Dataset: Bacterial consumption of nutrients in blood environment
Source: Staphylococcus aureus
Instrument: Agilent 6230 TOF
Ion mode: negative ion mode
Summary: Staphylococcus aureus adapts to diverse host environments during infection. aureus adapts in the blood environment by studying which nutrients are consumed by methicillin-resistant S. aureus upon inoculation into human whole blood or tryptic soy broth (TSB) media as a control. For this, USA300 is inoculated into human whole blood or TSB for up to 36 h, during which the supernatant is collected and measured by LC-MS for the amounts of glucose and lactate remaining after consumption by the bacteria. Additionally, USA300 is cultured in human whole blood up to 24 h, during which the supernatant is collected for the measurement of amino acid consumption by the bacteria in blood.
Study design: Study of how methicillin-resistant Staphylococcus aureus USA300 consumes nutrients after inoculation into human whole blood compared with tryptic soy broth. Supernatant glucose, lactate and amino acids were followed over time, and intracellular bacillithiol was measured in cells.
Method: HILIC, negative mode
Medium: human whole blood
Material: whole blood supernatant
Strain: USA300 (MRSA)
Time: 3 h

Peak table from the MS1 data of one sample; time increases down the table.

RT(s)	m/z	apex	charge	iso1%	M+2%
51	701.286	6.1e3	-	-	-
52	143.911	2.5e4	-	-	-
52	198.814	9.8e3	-	-	-
52	722.264	9.0e3	-	-	-
52	316.040	8.7e3	-	-	-
52	289.701	8.5e3	-	-	-
52	515.150	7.6e3	-	-	-
52	493.150	7.1e3	-	-	-
52	414.071	6.2e3	-	-	-
53	529.167	3.6e4	1	36	23
53	249.962	1.7e4	-	-	-
53	476.138	1.4e4	-	-	-
53	444.070	7.5e3	-	-	-
53	304.915	6.3e3	-	-	-
54	290.911	3.6e4	-	-	-
54	288.914	3.4e4	-	-	-
54	382.068	2.2e4	-	-	-
54	384.065	2.1e4	-	-	-
54	92.927	1.9e4	-	-	-
54	547.180	1.8e4	-	-	-
54	305.067	1.4e4	-	-	-
54	301.765	1.2e4	-	-	-
54	675.198	1.1e4	-	-	-
54	421.077	9.9e3	-	-	-
54	540.258	9.6e3	-	-	-
55	94.924	1.3e4	-	-	-
55	252.884	1.3e4	-	-	-
55	257.814	9.7e3	-	-	-
55	925.291	8.2e3	-	-	-
57	783.505	3.7e4	-	-	-
57	257.940	2.9e4	-	-	-
57	727.441	2.4e4	-	-	-
58	207.810	3.5e4	-	-	-
58	559.392	3.5e4	-	-	-
58	581.317	3.3e4	-	-	-
58	669.380	3.1e4	1	42	-
58	585.417	2.8e4	-	-	-
58	551.457	2.8e4	-	-	-
58	551.326	2.8e4	-	-	-
58	513.259	2.8e4	-	-	-
58	697.394	2.7e4	-	-	-
58	627.425	2.7e4	-	-	-
58	583.403	2.5e4	-	-	-
58	587.429	2.5e4	-	-	-
58	170.942	2.4e4	-	-	-
58	561.407	2.4e4	-	-	-
58	211.800	2.3e4	-	-	-
58	699.403	2.3e4	-	-	-
58	612.439	2.1e4	-	-	-
58	203.999	2.0e4	-	-	-
58	685.381	1.3e4	-	-	-
59	447.192	3.7e4	-	-	-
59	497.318	3.6e4	-	-	-
59	200.958	3.5e4	-	-	-
59	615.451	3.5e4	1	42	-
59	495.395	3.4e4	-	-	-
59	238.885	3.3e4	-	-	-
59	547.425	3.3e4	-	-	-
59	459.321	3.2e4	-	-	-
59	437.326	3.0e4	-	-	-
59	569.470	3.0e4	-	-	-
59	545.408	3.0e4	-	-	-
59	691.406	3.0e4	-	-	-
59	689.396	2.9e4	-	-	-
59	502.332	2.9e4	-	-	-
59	487.208	2.9e4	-	-	-
59	391.280	2.8e4	-	-	-
59	198.960	2.8e4	-	-	-
59	563.421	2.8e4	-	-	-
59	257.731	2.7e4	-	-	-
59	611.343	2.7e4	-	-	-
59	194.932	2.6e4	-	-	-
59	513.368	2.6e4	-	-	-
59	399.222	2.6e4	-	-	-
59	523.426	2.5e4	-	-	-
59	429.266	2.5e4	-	-	-
59	212.927	2.5e4	-	-	-
59	643.363	2.5e4	-	-	-
59	605.435	2.4e4	-	-	-
59	526.334	2.3e4	-	-	-
59	469.326	2.2e4	-	-	-
59	469.192	2.2e4	-	-	-
59	302.011	2.1e4	-	-	-
59	534.274	2.1e4	-	-	-
59	403.245	2.0e4	-	-	-
59	303.679	2.0e4	-	-	-
59	213.784	2.0e4	-	-	-
59	435.318	1.9e4	-	-	-
59	566.436	1.8e4	-	-	-
59	492.328	1.7e4	-	-	-
59	554.355	1.7e4	-	-	-
59	663.399	1.6e4	-	-	-
59	667.384	1.4e4	-	-	-
59	171.007	1.3e4	-	-	-
59	215.779	1.2e4	-	-	-
60	559.460	3.0e4	-	-	-
60	243.910	2.9e4	-	-	-
60	241.910	2.8e4	-	-	-
60	613.328	2.7e4	-	-	-
60	419.166	2.5e4	-	-	-
